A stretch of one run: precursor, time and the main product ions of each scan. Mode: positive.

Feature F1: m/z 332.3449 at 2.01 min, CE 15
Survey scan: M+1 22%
91.051:19; 92.053:2; 240.275:49; 241.277:11; 242.281:1
332.345:100

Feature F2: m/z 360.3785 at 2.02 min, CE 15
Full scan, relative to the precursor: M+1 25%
91.051:19; 92.055:2; 136.110:2; 268.309:43; 268.759:1
269.312:8; 270.316:1; 278.088:1; 280.341:2; 300.133:1
316.132:2; 328.976:1; 347.323:2; 360.379:100

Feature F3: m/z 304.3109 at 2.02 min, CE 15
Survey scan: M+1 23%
58.060:4; 91.050:29; 92.055:2; 112.895:2; 121.029:2
130.038:2; 134.092:2; 163.122:3; 204.876:2; 212.241:50
224.934:2; 232.117:3; 265.028:4; 304.311:100

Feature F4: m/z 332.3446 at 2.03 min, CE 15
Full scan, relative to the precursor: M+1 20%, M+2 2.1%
91.051:15; 92.054:2; 240.275:39; 241.275:2; 241.280:4
332.345:100

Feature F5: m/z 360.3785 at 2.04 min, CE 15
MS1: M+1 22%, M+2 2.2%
91.050:20; 106.035:1; 116.956:2; 268.308:36; 269.311:13
270.318:1; 277.733:1; 284.286:2; 293.163:1; 299.253:1
327.992:1; 360.379:100

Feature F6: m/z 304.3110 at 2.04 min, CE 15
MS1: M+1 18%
69.098:2; 91.050:15; 91.054:4; 128.141:3; 137.043:3
160.146:5; 182.087:2; 202.999:3; 203.147:6; 212.241:50
213.244:7; 217.090:3; 243.840:4; 304.312:100

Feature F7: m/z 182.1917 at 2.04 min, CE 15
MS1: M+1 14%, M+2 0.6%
98.894:5; 98.943:10; 98.958:7; 99.938:5; 100.106:22
110.069:14; 136.907:11; 155.118:6; 163.036:9; 182.193:100

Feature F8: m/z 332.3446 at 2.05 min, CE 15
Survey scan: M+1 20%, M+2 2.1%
91.050:18; 92.053:1; 240.274:44; 241.277:10; 332.345:100

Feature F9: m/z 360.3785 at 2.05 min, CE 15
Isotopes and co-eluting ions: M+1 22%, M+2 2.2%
91.050:15; 92.054:2; 176.179:1; 201.145:1; 224.081:3
265.888:1; 268.309:24; 269.121:1; 269.309:8; 269.317:4
303.059:1; 317.087:1; 328.981:1; 360.378:100

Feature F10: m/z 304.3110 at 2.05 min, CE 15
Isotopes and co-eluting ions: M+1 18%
91.050:25; 109.095:2; 137.105:4; 147.117:6; 178.963:2
212.242:74; 213.245:7; 235.217:3; 249.142:2; 249.201:3
262.124:2; 270.161:2; 290.242:3; 304.311:100

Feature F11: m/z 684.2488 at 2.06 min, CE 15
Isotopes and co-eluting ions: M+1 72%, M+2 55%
73.042:16; 207.036:35; 221.086:18; 221.092:23; 267.006:28
281.061:31; 341.032:100; 342.034:21; 355.084:36; 356.086:12
429.113:67; 430.108:24; 431.104:21; 684.244:11

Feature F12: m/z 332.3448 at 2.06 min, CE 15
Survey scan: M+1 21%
91.050:17; 92.054:2; 240.274:44; 241.278:8; 332.345:100

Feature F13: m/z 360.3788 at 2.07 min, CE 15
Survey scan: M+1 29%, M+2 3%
58.062:2; 91.051:19; 117.068:2; 119.083:1; 144.080:1
221.084:2; 225.764:1; 240.912:1; 258.060:1; 268.307:28
269.312:10; 270.312:1; 342.264:1; 360.379:100

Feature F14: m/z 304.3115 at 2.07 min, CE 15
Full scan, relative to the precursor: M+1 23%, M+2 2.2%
91.050:35; 92.052:4; 136.052:4; 176.071:3; 178.964:3
192.156:4; 212.241:100; 212.766:3; 213.247:4; 261.238:3
267.004:3; 288.126:2; 294.086:3; 304.313:81

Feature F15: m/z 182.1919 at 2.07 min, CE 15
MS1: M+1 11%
55.048:11; 83.080:8; 84.083:27; 100.110:29; 130.063:23
168.174:22; 182.192:100

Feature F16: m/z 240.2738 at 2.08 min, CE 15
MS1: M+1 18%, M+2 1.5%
69.064:6; 164.066:5; 164.106:4; 171.124:10; 184.037:8
213.037:3; 240.270:28; 240.276:100

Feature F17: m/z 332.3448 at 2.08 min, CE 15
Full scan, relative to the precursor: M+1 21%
58.060:1; 91.050:17; 92.054:2; 240.274:46; 241.277:8
332.344:100

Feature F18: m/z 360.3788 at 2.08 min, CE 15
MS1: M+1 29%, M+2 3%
91.050:17; 92.056:2; 110.093:2; 131.086:1; 186.086:2
268.309:38; 268.795:2; 269.312:9; 276.064:1; 277.187:1
305.167:1; 328.980:1; 330.324:2; 360.379:100

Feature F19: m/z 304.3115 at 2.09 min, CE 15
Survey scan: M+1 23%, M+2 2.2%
91.051:58; 139.052:3; 178.962:5; 181.092:3; 212.241:100
213.242:6; 245.159:2; 246.975:4; 247.126:2; 250.970:5
265.034:2; 268.030:6; 277.187:2; 304.310:97

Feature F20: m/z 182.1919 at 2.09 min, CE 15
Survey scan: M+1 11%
70.061:37; 100.110:41; 154.134:12; 155.116:44; 155.122:39
157.156:15; 182.190:100

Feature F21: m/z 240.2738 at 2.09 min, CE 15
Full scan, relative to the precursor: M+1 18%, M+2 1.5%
120.063:7; 166.187:3; 183.114:2; 192.982:3; 213.040:2
214.042:5; 240.274:100

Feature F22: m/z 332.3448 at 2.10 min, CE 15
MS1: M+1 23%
91.050:16; 92.055:3; 240.274:47; 241.278:10; 242.285:1
332.345:100

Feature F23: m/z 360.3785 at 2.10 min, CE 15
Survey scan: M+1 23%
91.050:16; 92.053:2; 121.037:1; 254.943:1; 256.151:1
262.953:2; 268.308:50; 269.307:4; 269.314:5; 321.317:1
328.976:1; 337.117:3; 360.379:100

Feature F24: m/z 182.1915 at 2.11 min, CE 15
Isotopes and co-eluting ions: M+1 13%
83.081:43; 84.922:17; 98.974:44; 101.111:35; 153.064:14
155.117:21; 182.192:100

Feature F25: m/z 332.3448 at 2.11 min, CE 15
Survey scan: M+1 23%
58.060:2; 91.051:19; 92.054:2; 240.274:38; 241.279:8
332.345:100

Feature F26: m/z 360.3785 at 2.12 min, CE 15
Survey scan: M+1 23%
91.050:17; 93.066:1; 119.088:1; 150.099:1; 196.872:1
244.250:1; 268.308:37; 269.312:9; 296.316:2; 313.107:1
358.387:2; 360.378:100

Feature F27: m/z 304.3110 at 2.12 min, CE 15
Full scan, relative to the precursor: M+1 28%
91.050:22; 95.057:3; 131.056:4; 212.241:52; 213.245:14
222.938:3; 232.133:3; 250.970:8; 259.171:3; 263.127:3
266.029:3; 267.007:3; 275.138:6; 304.310:100

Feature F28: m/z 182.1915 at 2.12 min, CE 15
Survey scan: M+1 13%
71.028:8; 83.081:29; 98.057:23; 98.961:22; 101.944:14
138.044:16; 141.924:8; 155.117:9; 167.075:13; 182.191:100

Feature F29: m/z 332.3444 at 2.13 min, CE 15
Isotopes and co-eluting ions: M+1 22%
91.050:14; 92.053:1; 240.275:45; 241.278:6; 332.345:100

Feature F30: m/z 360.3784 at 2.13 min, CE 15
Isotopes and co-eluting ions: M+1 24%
65.035:3; 91.050:11; 93.056:1; 235.734:1; 241.841:1
241.981:1; 268.309:33; 268.834:1; 269.310:10; 284.992:1
300.785:1; 305.092:1; 325.083:1; 360.379:100

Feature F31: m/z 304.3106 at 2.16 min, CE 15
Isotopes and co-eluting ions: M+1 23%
91.050:25; 133.009:2; 160.118:3; 167.076:9; 173.131:5
184.046:3; 192.981:2; 207.136:3; 212.240:53; 213.243:7
215.220:3; 222.939:3; 222.946:4; 304.311:100

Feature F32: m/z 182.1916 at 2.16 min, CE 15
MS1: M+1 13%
83.080:8; 97.074:23; 100.108:41; 100.891:9; 128.062:8
137.106:10; 141.985:22; 156.063:9; 165.099:14; 182.189:34
182.193:100

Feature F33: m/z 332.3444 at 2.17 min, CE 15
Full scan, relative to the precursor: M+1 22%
91.050:17; 92.053:2; 240.274:41; 241.277:7; 332.345:100

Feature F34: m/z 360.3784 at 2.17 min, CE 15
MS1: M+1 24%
91.051:14; 125.070:1; 195.092:1; 241.115:1; 268.308:52
269.314:14; 345.380:2; 360.379:100

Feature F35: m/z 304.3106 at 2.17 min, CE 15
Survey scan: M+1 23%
91.051:36; 115.050:6; 199.099:5; 203.007:3; 212.236:21
212.243:34; 213.245:18; 225.013:4; 249.104:3; 250.972:3
260.112:3; 267.002:5; 288.246:3; 304.312:100

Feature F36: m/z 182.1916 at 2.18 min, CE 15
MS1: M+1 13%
83.079:11; 96.936:24; 100.108:10; 110.950:6; 131.061:19
137.110:14; 139.921:8; 152.063:10; 166.069:16; 182.191:100

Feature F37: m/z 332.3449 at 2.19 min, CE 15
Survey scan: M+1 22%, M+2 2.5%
91.050:21; 240.274:49; 241.276:11; 332.345:100

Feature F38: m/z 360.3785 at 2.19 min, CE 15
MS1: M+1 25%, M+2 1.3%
91.050:10; 91.054:2; 123.066:1; 134.093:1; 182.943:1
196.873:1; 232.993:1; 268.308:44; 269.313:11; 270.310:1
291.976:1; 309.045:1; 333.845:1; 360.379:100

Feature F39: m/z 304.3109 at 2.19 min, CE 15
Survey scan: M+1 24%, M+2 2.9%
91.050:37; 136.073:3; 178.969:3; 190.108:3; 205.020:4
212.242:70; 213.243:8; 218.067:2; 222.944:3; 229.193:3
237.236:3; 250.972:3; 250.994:3; 304.311:100

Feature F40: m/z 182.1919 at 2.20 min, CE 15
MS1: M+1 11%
58.061:13; 83.079:6; 111.087:13; 121.074:5; 149.110:8
155.118:7; 165.103:14; 182.193:100

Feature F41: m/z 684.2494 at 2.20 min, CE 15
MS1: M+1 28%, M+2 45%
147.064:27; 207.037:20; 221.089:42; 222.089:10; 267.009:39
281.060:16; 341.032:100; 342.033:22; 355.085:39; 401.008:14
429.110:72; 430.108:20; 431.110:17; 684.247:48

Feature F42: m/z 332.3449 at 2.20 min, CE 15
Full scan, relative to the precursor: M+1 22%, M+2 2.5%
91.050:20; 92.053:2; 240.274:43; 241.278:12; 242.278:1
332.345:100

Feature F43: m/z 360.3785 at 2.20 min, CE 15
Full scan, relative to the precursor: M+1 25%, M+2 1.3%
91.050:11; 107.965:1; 134.093:1; 203.105:1; 214.101:1
268.308:34; 269.311:8; 302.737:1; 326.970:1; 339.420:1
360.379:100

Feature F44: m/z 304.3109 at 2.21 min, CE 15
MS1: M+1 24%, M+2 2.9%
58.061:4; 91.048:7; 91.051:16; 141.907:2; 162.090:3
203.005:2; 212.241:52; 213.245:3; 222.940:2; 261.240:3
265.130:3; 289.226:4; 290.048:2; 304.312:100

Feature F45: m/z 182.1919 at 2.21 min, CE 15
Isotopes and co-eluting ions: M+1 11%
83.081:74; 98.973:15; 100.105:14; 101.111:14; 124.050:23
141.067:26; 143.058:28; 143.916:22; 151.144:14; 182.193:100

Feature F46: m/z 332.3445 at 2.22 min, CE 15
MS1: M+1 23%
91.051:20; 92.053:1; 240.274:55; 241.278:10; 242.279:1
332.345:100

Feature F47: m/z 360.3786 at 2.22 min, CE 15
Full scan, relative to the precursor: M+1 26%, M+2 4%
58.060:2; 91.050:19; 92.053:3; 118.063:1; 164.101:1
193.001:1; 226.107:1; 268.308:48; 269.307:4; 269.314:4
271.322:3; 309.836:2; 328.984:1; 360.379:100

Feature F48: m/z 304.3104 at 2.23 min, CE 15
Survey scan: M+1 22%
58.059:6; 58.062:1; 91.050:51; 93.067:3; 117.068:4
182.023:2; 207.760:3; 212.240:72; 213.245:18; 230.198:5
265.021:2; 273.972:4; 304.309:100

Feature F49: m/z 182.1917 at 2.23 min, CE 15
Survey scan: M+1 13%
56.053:17; 88.012:14; 98.970:38; 100.110:21; 122.082:17
124.076:21; 137.107:14; 182.191:100

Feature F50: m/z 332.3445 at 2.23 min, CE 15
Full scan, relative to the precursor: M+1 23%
91.050:22; 92.053:2; 240.274:42; 241.277:11; 332.344:100

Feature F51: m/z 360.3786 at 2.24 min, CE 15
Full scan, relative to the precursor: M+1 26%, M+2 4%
91.051:9; 135.051:1; 210.223:2; 220.173:1; 268.308:44
269.312:10; 360.380:100

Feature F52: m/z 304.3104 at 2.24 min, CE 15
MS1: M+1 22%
65.031:2; 67.051:5; 91.049:18; 139.031:2; 173.138:2
212.241:71; 213.240:5; 222.985:1; 232.791:2; 249.199:2
250.976:2; 250.987:2; 304.310:100

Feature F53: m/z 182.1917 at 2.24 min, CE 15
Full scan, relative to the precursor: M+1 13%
100.109:14; 100.954:57; 139.922:33; 140.116:47; 168.078:29
169.902:17; 170.113:19; 182.193:100

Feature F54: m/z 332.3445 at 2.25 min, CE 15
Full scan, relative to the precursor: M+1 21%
58.060:2; 91.051:18; 92.054:1; 240.274:43; 241.278:8
332.345:100

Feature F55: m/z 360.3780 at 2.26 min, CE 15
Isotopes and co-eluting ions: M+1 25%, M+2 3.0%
91.050:14; 92.054:2; 146.002:1; 149.019:1; 176.109:1
254.290:1; 267.336:1; 268.243:2; 268.307:33; 269.314:10
270.314:1; 328.979:1; 334.236:1; 360.378:100

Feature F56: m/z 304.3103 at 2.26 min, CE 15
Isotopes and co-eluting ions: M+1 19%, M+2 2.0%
91.051:35; 92.053:6; 129.836:3; 137.105:2; 160.906:2
201.110:2; 212.241:80; 213.242:5; 214.246:3; 227.083:3
250.970:4; 267.026:2; 267.091:2; 304.312:100

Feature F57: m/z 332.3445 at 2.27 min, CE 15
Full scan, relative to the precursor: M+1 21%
65.033:1; 91.050:16; 92.054:1; 240.274:38; 241.277:10
332.344:100

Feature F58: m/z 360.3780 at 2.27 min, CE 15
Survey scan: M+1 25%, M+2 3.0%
65.037:1; 91.051:13; 92.053:1; 150.083:1; 198.056:1
209.013:1; 234.187:2; 255.164:1; 268.308:38; 268.840:1
269.313:9; 321.240:1; 345.351:1; 360.378:100

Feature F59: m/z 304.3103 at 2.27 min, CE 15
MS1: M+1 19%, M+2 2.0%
65.033:2; 91.050:17; 91.055:3; 92.053:6; 92.057:2
121.060:2; 178.967:2; 212.241:37; 212.247:10; 213.232:3
213.244:3; 230.253:2; 267.006:3; 304.310:100

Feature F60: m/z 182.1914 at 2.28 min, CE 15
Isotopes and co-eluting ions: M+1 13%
83.080:38; 83.083:28; 100.110:11; 122.975:13; 182.193:100

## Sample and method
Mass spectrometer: Waters SYNAPT G2-S
